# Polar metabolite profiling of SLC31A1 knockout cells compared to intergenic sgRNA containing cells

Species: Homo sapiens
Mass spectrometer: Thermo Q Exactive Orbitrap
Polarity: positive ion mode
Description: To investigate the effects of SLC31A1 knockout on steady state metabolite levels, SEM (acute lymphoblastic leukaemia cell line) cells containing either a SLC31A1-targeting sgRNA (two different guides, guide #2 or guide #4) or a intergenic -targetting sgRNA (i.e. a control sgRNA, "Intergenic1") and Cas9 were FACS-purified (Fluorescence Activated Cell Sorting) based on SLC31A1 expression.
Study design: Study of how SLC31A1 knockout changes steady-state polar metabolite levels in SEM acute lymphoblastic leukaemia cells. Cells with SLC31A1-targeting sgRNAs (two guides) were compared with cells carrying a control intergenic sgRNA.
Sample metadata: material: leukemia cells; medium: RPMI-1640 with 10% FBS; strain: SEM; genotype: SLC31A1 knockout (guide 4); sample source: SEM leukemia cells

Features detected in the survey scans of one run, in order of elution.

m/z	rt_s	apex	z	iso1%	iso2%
211.133	113	3.4e5	-	-	-
165.091	113	3.3e5	-	-	-
137.096	113	3.0e5	-	-	-
161.096	113	2.9e5	-	-	-
181.086	113	2.8e5	-	-	-
313.237	113	2.8e5	-	-	-
690.539	113	2.7e5	-	-	-
317.211	114	1.0e6	1	28	-
191.164	114	7.6e5	-	-	-
278.094	114	6.4e5	-	-	-
123.080	114	5.7e5	-	-	-
211.169	114	5.4e5	-	-	-
255.159	114	5.3e5	-	-	-
207.159	114	4.8e5	-	-	-
244.206	114	4.6e5	-	-	-
266.183	114	4.6e5	-	-	-
175.148	114	4.4e5	-	-	-
113.060	114	4.3e5	-	-	-
98.984	114	3.9e5	-	-	-
119.085	114	3.2e5	-	-	-
195.138	114	3.0e5	-	-	-
139.112	114	2.9e5	-	-	-
261.185	114	2.8e5	-	-	-
106.037	115	1.2e6	-	-	-
217.107	115	1.1e6	-	-	-
299.200	115	8.8e5	-	-	-
191.143	115	3.9e5	-	-	-
214.180	115	3.7e5	-	-	-
303.195	115	3.6e5	-	-	-
191.179	115	3.2e5	-	-	-
153.091	115	3.1e5	-	-	-
272.185	115	2.9e5	-	-	-
288.217	115	2.5e5	-	-	-
125.096	115	2.4e5	-	-	-
378.987	117	2.2e6	1	15	11
178.123	117	1.4e6	-	-	-
251.185	117	1.4e6	-	-	-
163.133	117	1.0e6	-	-	-
137.060	117	7.2e5	-	-	-
392.170	117	6.7e5	-	-	-
220.133	117	6.2e5	-	-	-
228.123	117	5.5e5	-	-	-
193.159	117	5.4e5	-	-	-
241.170	117	4.3e5	-	-	-
149.076	117	4.0e5	-	-	-
246.068	117	3.7e5	-	-	-
283.165	117	3.5e5	-	-	-
312.326	117	3.3e5	-	-	-
159.065	117	3.0e5	-	-	-
254.211	117	2.9e5	-	-	-
200.164	117	2.6e5	-	-	-
202.119	117	2.5e5	-	-	-
356.014	118	1.2e6	-	-	-
91.054	118	3.5e5	-	-	-
520.333	118	3.3e5	-	-	-
339.345	118	3.2e5	-	-	-
323.016	118	3.0e5	-	-	-
111.080	118	2.9e5	-	-	-
139.075	118	2.6e5	-	-	-
157.086	118	2.5e5	-	-	-
258.170	118	2.5e5	-	-	-
233.081	119	1.1e6	-	-	-
274.201	119	1.1e6	-	-	-
114.037	119	1.1e6	-	-	-
117.055	119	5.1e5	-	-	-
196.060	119	4.1e5	-	-	-
169.086	119	4.0e5	-	-	-
189.069	119	3.6e5	-	-	-
300.203	119	3.3e5	-	-	-
307.111	119	3.1e5	-	-	-
250.063	120	1.7e6	-	-	-
216.196	120	8.0e5	-	-	-
242.175	120	6.9e5	-	-	-
352.132	120	6.3e5	-	-	-
438.169	120	6.0e5	-	-	-
487.099	120	5.2e5	-	-	-
357.133	120	4.2e5	-	-	-
237.169	120	4.0e5	-	-	-
208.112	120	2.8e5	-	-	-
195.123	120	2.3e5	-	-	-
357.087	121	1.6e6	-	-	-
170.117	121	1.1e6	-	-	-
473.083	121	9.6e5	1	28	-
331.190	121	7.8e5	-	-	-
432.280	121	6.6e5	-	-	-
276.107	121	5.9e5	-	-	-
252.060	121	5.8e5	-	-	-
181.170	121	5.3e5	-	-	-
476.306	121	4.5e5	-	-	-
373.062	121	4.3e5	-	-	-
240.196	121	3.4e5	-	-	-
177.127	121	3.3e5	-	-	-
329.243	121	3.3e5	-	-	-
190.050	121	2.4e5	-	-	-
327.141	121	2.3e5	-	-	-
85.076	122	1.5e6	-	-	-
183.102	122	5.8e5	-	-	-
270.170	122	5.2e5	-	-	-
333.206	122	3.9e5	-	-	-
375.143	122	3.5e5	-	-	-
